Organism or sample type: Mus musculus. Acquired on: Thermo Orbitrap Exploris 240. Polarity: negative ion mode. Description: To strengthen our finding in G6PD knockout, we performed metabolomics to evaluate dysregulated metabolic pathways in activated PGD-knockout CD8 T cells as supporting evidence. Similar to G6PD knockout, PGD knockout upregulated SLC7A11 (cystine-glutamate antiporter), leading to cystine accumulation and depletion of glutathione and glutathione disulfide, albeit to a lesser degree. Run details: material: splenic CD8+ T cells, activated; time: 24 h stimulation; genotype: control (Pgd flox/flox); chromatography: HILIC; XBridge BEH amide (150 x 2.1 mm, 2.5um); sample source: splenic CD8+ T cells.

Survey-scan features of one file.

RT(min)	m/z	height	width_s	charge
14.85	156.985	6.4e4	28	-
14.87	212.957	6.0e5	17	-
14.87	160.949	4.1e5	7	1
14.87	336.818	3.5e5	30	1
14.87	156.987	2.1e5	19	1
14.87	158.995	1.8e5	33	-
14.87	160.968	9.2e4	33	-
14.87	227.691	8.7e4	12	-
14.87	214.955	8.4e4	28	-
14.87	159.992	6.8e4	30	-
14.87	436.791	6.7e4	26	-
14.87	390.803	6.6e4	25	-
14.87	368.911	5.6e4	32	-
14.87	370.813	3.7e4	32	-
14.87	494.833	3.6e4	21	-
14.89	254.968	7.4e5	27	-
14.89	394.858	2.9e5	25	-
14.89	290.935	1.5e5	29	-
14.89	434.812	8.0e4	23	-
14.89	396.856	7.9e4	23	-
14.89	194.956	4.9e4	33	-
14.89	370.804	4.5e4	28	-
14.89	472.750	3.9e4	24	-
14.91	156.987	2.4e5	21	1
14.91	328.891	1.9e5	27	1
14.91	448.846	1.8e5	22	1
14.91	125.900	1.7e5	18	-
14.91	292.828	1.4e5	28	-
14.91	298.862	1.2e5	27	-
14.91	492.836	9.9e4	22	-
14.91	270.849	9.2e4	30	-
14.91	374.772	7.9e4	27	-
14.91	288.869	6.8e4	30	-
14.91	398.817	4.2e4	25	-
14.91	494.815	4.1e4	22	-
14.91	332.849	3.9e4	27	-
14.93	334.839	7.5e5	26	1
14.93	352.943	5.7e5	24	1
14.93	350.868	5.6e5	23	1
14.93	296.883	4.4e5	27	1
14.93	434.794	1.8e5	24	1
14.93	436.773	1.5e5	27	-
14.93	396.837	1.1e5	25	-
14.93	330.870	1.1e5	28	-
14.93	256.966	1.0e5	27	-
14.93	256.947	8.1e4	29	-
14.93	332.878	7.3e4	29	-
14.93	532.772	6.5e4	22	-
14.93	536.730	5.2e4	25	-
14.93	546.824	4.5e4	18	-
14.93	368.824	4.3e4	28	-
14.96	408.910	4.5e5	23	1
14.96	230.914	2.8e5	33	-
14.96	432.814	2.4e5	23	1
14.96	142.975	2.3e5	31	-
14.96	490.857	2.3e5	22	1
14.96	196.926	1.5e5	32	-
14.96	388.910	1.1e5	26	-
14.96	428.856	1.1e5	26	-
14.96	530.792	7.2e4	21	-
14.96	134.047	6.6e4	13	-
14.96	428.846	6.1e4	25	-
14.96	426.867	5.6e4	23	-
14.96	534.750	5.6e4	22	-
14.96	356.102	5.5e4	14	1
14.96	438.771	5.4e4	27	-
14.96	452.901	5.1e4	21	-
14.96	390.899	4.9e4	29	-
14.96	248.924	4.8e4	26	-
14.96	590.814	4.1e4	21	-
14.98	121.030	3.4e5	70	-
14.98	506.888	1.1e5	21	1
14.98	227.692	9.0e4	9	-
14.98	588.835	6.8e4	22	-
14.98	368.834	5.7e4	27	-
14.98	354.923	5.6e4	23	-
14.98	193.957	4.7e4	29	-
14.98	452.919	4.4e4	21	-
14.98	314.971	3.7e4	31	-
15.00	156.995	2.1e5	28	-
15.00	286.880	5.8e4	26	-
15.02	156.987	2.1e5	5	-
15.02	255.971	4.5e4	28	-
15.06	418.820	7.7e4	9	-
15.06	358.798	5.9e4	8	-
15.06	420.799	4.8e4	9	-
15.06	514.818	4.7e4	10	-
15.08	156.994	2.0e5	11	-
15.08	320.844	1.3e5	8	-
15.08	432.872	1.2e5	11	-
15.08	276.854	9.9e4	10	-
15.08	374.829	5.3e4	9	-
15.08	418.838	4.1e4	10	-
15.10	220.887	7.5e5	7	1
15.10	178.973	6.4e5	5	-
15.10	176.984	5.3e5	4	-
15.10	334.896	4.5e5	9	1
15.10	318.865	4.0e5	10	-
15.10	474.883	1.7e5	16	-
15.10	416.840	1.5e5	9	-
15.10	476.862	3.8e4	12	-
15.10	272.895	3.7e4	9	-
15.11	294.961	7.0e5	12	1
15.11	376.905	6.3e5	10	1
15.11	392.936	4.0e5	16	1
15.11	246.981	3.1e5	3	-
15.11	314.906	2.4e5	10	-
15.11	214.940	1.1e5	12	-
15.11	378.884	9.8e4	9	-
15.11	312.917	8.2e4	9	-
15.11	320.863	8.2e4	9	-
15.11	358.855	8.0e4	8	-
15.11	280.908	7.1e4	11	-
15.11	342.824	6.3e4	7	-
15.11	412.882	6.2e4	11	-
15.11	476.880	4.6e4	9	-
15.13	336.971	5.1e5	11	-
15.13	302.890	5.0e5	8	1
15.13	400.866	2.0e5	8	-
15.13	260.880	1.5e5	7	-
15.13	498.844	8.7e4	10	-
15.13	304.870	6.9e4	8	-
15.13	402.846	6.8e4	8	-
15.13	402.864	4.5e4	6	-
15.13	460.888	4.1e4	9	-
15.13	500.823	3.8e4	8	-
15.15	196.983	6.5e5	13	-
15.15	204.913	5.5e5	9	-
15.15	142.996	3.5e5	6	-
15.15	458.908	3.1e5	10	1
15.15	416.898	2.5e5	8	-
15.15	326.852	9.6e4	6	-
15.15	338.967	7.6e4	10	-
15.15	362.910	6.2e4	10	-
15.15	514.876	6.0e4	8	-
15.15	216.929	5.5e4	12	-
15.15	372.936	5.0e4	11	-
15.15	424.828	4.9e4	6	-
15.15	418.896	4.6e4	7	-
15.15	256.921	4.3e4	10	-
15.15	178.934	3.6e4	7	-
15.17	318.922	6.9e5	9	1
15.17	141.013	4.2e5	6	-
15.17	498.901	1.7e5	8	-
15.17	276.950	1.4e5	12	-
15.17	342.881	1.3e5	8	-
15.17	482.870	1.3e5	9	-
15.17	396.908	9.6e4	9	-
15.17	424.885	8.1e4	9	-
15.17	408.853	7.8e4	7	-
15.17	440.859	5.6e4	8	-
15.17	484.849	5.1e4	8	-
15.17	336.888	3.8e4	8	-
15.17	542.891	3.8e4	12	-
15.18	400.923	4.1e5	9	1
15.18	418.973	3.4e5	11	1
15.18	384.892	3.4e5	9	1
15.18	298.932	3.1e5	15	-
15.18	100.986	1.7e5	20	-
15.18	244.906	1.5e5	9	-
15.18	76.970	1.2e5	47	-
15.18	310.878	8.2e4	8	-
15.18	468.875	6.9e4	8	-
15.18	356.962	6.5e4	12	-
15.18	248.939	4.5e4	8	-
15.18	476.938	4.4e4	9	-
15.18	198.981	4.2e4	13	-
15.18	444.913	4.1e4	7	-
15.18	274.961	4.0e4	11	-
15.18	337.975	3.9e4	11	-
15.18	506.831	3.8e4	7	-
15.20	442.934	6.1e5	11	1
15.20	286.916	5.2e5	11	1
15.20	466.896	2.4e5	10	-
15.20	144.975	1.5e5	14	-
15.20	149.945	1.2e5	102	-
15.20	386.871	8.1e4	8	-
15.20	320.914	6.6e4	10	-
15.20	572.861	6.3e4	18	-
15.20	296.943	5.5e4	11	-
15.20	370.897	4.9e4	10	-
15.20	346.936	4.9e4	10	-
15.20	288.896	4.8e4	9	-
15.20	542.910	4.3e4	8	-
15.22	458.966	4.5e5	11	1
15.22	540.913	2.2e5	21	-
15.22	380.933	1.9e5	14	-
15.22	564.931	1.7e5	11	-
15.22	540.969	1.4e5	13	-
15.22	322.995	1.4e5	23	-
15.22	162.960	7.1e4	13	-
15.22	452.901	6.7e4	10	-
15.22	154.062	5.7e4	7	-
15.22	526.918	4.9e4	11	-
15.22	116.929	4.0e4	7	-
15.22	346.972	3.6e4	6	-
15.22	596.822	3.6e4	8	-
15.23	176.984	7.2e5	16	-
15.23	142.996	6.0e5	44	-
15.23	368.918	5.1e5	10	-
15.23	524.938	4.3e5	13	-
15.23	482.927	3.0e5	10	-
15.23	326.909	1.8e5	10	-
15.23	258.987	1.7e5	21	-
15.23	490.914	1.1e5	19	-
15.23	462.937	9.3e4	15	-
15.23	588.892	8.5e4	10	-
15.23	240.947	6.3e4	13	-
15.23	596.880	5.7e4	11	-
15.23	427.955	5.4e4	8	-
15.23	164.978	4.1e4	12	-
15.23	113.022	4.1e4	14	-
15.23	670.839	3.8e4	9	-
15.25	450.922	3.9e5	12	-
15.25	172.958	3.4e5	11	-
15.25	196.994	3.4e5	9	-
15.25	188.939	2.2e5	13	-
15.25	630.903	1.7e5	10	-
15.25	548.900	1.6e5	11	-
15.25	572.919	1.3e5	12	-
15.25	103.957	1.3e5	41	-
15.25	564.874	1.2e5	10	-
15.25	526.936	5.3e4	10	-
15.25	361.983	5.1e4	12	-
15.25	428.940	4.8e4	9	-
15.25	105.955	4.6e4	14	-
15.25	141.061	4.3e4	6	-
15.25	608.921	4.1e4	12	-
15.27	466.953	7.0e5	13	1
15.27	270.942	5.7e5	15	-
15.27	606.942	3.1e5	20	1
15.27	147.947	2.5e5	96	-
15.27	500.977	1.7e5	13	-
15.27	646.934	1.3e5	9	-
15.27	556.887	1.2e5	15	-
15.27	228.932	1.1e5	12	-
15.27	510.962	8.7e4	11	-
15.27	329.980	7.9e4	14	-
15.27	654.864	6.6e4	10	-
15.27	154.947	6.0e4	10	-
15.27	141.003	5.7e4	12	-
15.27	580.848	5.7e4	13	-
15.27	752.899	5.4e4	7	-
15.27	452.920	4.0e4	5	-
15.27	345.952	3.9e4	7	-
15.27	134.973	3.8e4	12	-
15.27	616.908	3.5e4	5	-
15.28	227.691	4.3e5	7	-
15.28	712.906	1.2e5	9	-
15.28	728.937	7.9e4	10	-
15.28	662.851	7.7e4	11	-
15.28	82.004	7.3e4	5	-
15.28	736.868	7.2e4	8	-
15.28	436.927	5.7e4	18	-
15.28	678.825	3.5e4	8	-
15.30	155.002	3.7e5	87	-
15.30	532.926	3.2e5	13	-
15.30	794.910	9.0e4	12	-
15.30	525.999	8.7e4	10	-
15.30	510.943	8.6e4	12	-
15.30	670.896	8.2e4	8	-
15.30	525.942	7.6e4	8	-
15.30	744.855	6.1e4	12	-
15.30	818.871	4.9e4	7	-
15.31	352.944	7.3e5	18	1
15.31	141.012	5.9e5	20	-
15.31	548.957	5.7e5	14	1
15.31	614.929	3.9e5	13	1
15.31	678.883	8.9e4	8	-
15.31	760.886	8.0e4	7	-
15.31	581.943	6.7e4	9	-
15.31	581.915	6.6e4	15	-
15.31	593.923	5.2e4	6	-
15.33	696.933	3.7e5	12	1
15.33	654.922	1.9e5	11	-
15.33	443.995	1.8e5	15	-
15.33	638.890	1.6e5	14	-
15.33	606.999	1.1e5	19	-
15.33	592.947	9.4e4	12	-
15.33	487.001	8.1e4	10	-
15.33	314.969	7.4e4	17	-
15.33	387.007	6.4e4	7	-
15.33	88.040	5.1e4	6	-
15.33	283.023	4.6e4	11	-
15.33	451.974	4.6e4	10	-
15.34	524.995	5.3e5	19	-
15.34	630.960	3.6e5	16	-
15.34	553.960	2.0e5	20	-
15.34	736.925	1.5e5	10	1
15.34	802.897	1.3e5	17	-
15.34	491.953	1.3e5	22	-
15.34	166.984	1.3e5	16	-
15.34	674.951	1.2e5	19	-
15.34	503.933	1.2e5	9	-
15.34	404.997	1.1e5	22	-
15.34	544.936	1.1e5	12	-
15.34	287.977	1.1e5	11	-
15.34	561.947	1.0e5	8	-
15.34	646.878	8.7e4	19	-
15.34	444.990	8.6e4	19	-
15.34	495.917	6.1e4	8	-
15.34	280.969	5.8e4	14	-
15.34	566.929	5.0e4	12	-
15.34	182.989	4.8e4	12	-
15.36	778.936	2.7e5	16	-
15.36	565.940	1.8e5	11	-
15.36	720.894	1.6e5	12	-
15.36	794.967	1.5e5	21	-
15.36	884.900	1.2e5	15	-
15.36	602.949	1.1e5	6	-
15.36	622.944	8.9e4	8	-
15.36	548.928	8.7e4	10	-
15.36	756.954	7.0e4	11	-
15.36	180.041	6.3e4	14	-
15.36	573.927	6.0e4	11	-
15.36	446.929	5.6e4	6	-
15.36	713.966	5.5e4	6	-
15.36	370.980	5.5e4	11	-
15.36	604.867	4.5e4	13	-
15.37	221.031	1.6e5	22	-
15.37	818.928	1.5e5	14	-
15.37	626.939	1.2e5	22	-
15.37	512.958	1.2e5	16	-
15.37	483.937	1.1e5	11	-
15.37	116.973	1.0e5	34	-
15.37	248.986	9.8e4	23	-
15.37	618.923	9.1e4	13	-
15.37	536.919	8.2e4	6	-
15.39	227.691	5.9e5	5	-
15.39	265.075	4.6e5	35	1
15.39	672.971	4.5e5	21	1
15.39	141.005	2.3e5	17	-
15.39	585.937	1.6e5	10	-
15.39	667.940	1.2e5	9	-
15.39	900.931	1.2e5	18	-
15.39	520.974	1.0e5	11	-
15.39	140.978	9.3e4	10	-
15.39	577.921	8.6e4	12	-
15.39	643.951	7.9e4	8	-
15.39	345.027	7.5e4	8	-
15.39	263.021	6.7e4	10	-
15.39	742.429	5.9e4	6	-
15.40	754.974	3.0e5	20	-
15.40	517.955	1.6e5	16	-
15.40	942.942	1.4e5	25	-
15.40	728.881	1.0e5	22	-
15.40	659.925	9.5e4	14	-
15.40	615.459	8.2e4	16	-
15.40	232.966	7.8e4	23	-
15.40	141.057	7.4e4	7	-
15.40	157.123	6.6e4	22	-
15.40	842.889	6.5e4	7	-
15.40	85.029	6.5e4	17	-
15.40	838.956	5.9e4	6	-
15.42	635.964	3.1e5	16	-
15.42	712.964	3.0e5	16	-
15.42	594.962	2.9e5	19	2
15.42	573.956	2.3e5	13	2
15.42	569.934	1.9e5	12	2
15.42	860.939	1.9e5	20	-
15.42	836.977	1.8e5	23	-
15.42	141.039	7.4e4	10	-
15.42	554.461	7.3e4	16	-
15.42	787.924	6.8e4	9	-
15.42	876.914	6.7e4	9	-
15.42	771.449	6.0e4	7	-
15.42	283.961	5.7e4	11	-
15.42	798.931	5.7e4	8	-
15.44	647.945	2.7e5	13	-
15.44	655.959	2.1e5	14	2
15.44	717.967	1.8e5	23	-
15.44	532.955	1.7e5	14	-
15.44	122.022	1.5e5	43	-
15.44	770.949	1.5e5	22	-
15.44	301.052	1.4e5	34	-
15.44	580.906	1.1e5	25	-
15.44	76.256	1.1e5	9	-
15.44	782.930	1.0e5	10	-
15.44	716.926	9.8e4	9	-
15.44	241.030	8.2e4	14	-
15.44	227.005	7.9e4	18	-
15.44	764.941	7.9e4	9	-
15.44	183.014	7.1e4	12	-
15.44	180.038	5.1e4	5	-
15.45	676.965	3.2e5	20	-
15.45	688.946	2.5e5	21	-
15.45	614.959	2.3e5	19	-
15.45	582.981	1.2e5	26	-
15.45	484.466	1.2e5	20	-
15.45	487.931	1.0e5	19	-
15.45	96.757	7.0e4	8	-
15.45	966.903	6.9e4	10	-
15.45	203.033	6.4e4	11	-
15.47	664.985	1.7e5	19	-
15.47	729.947	1.6e5	14	-
15.47	663.918	1.3e5	12	-
15.47	561.975	1.3e5	20	-
15.47	746.988	1.2e5	14	-
15.47	700.926	1.1e5	8	-
15.47	345.000	9.3e4	5	-
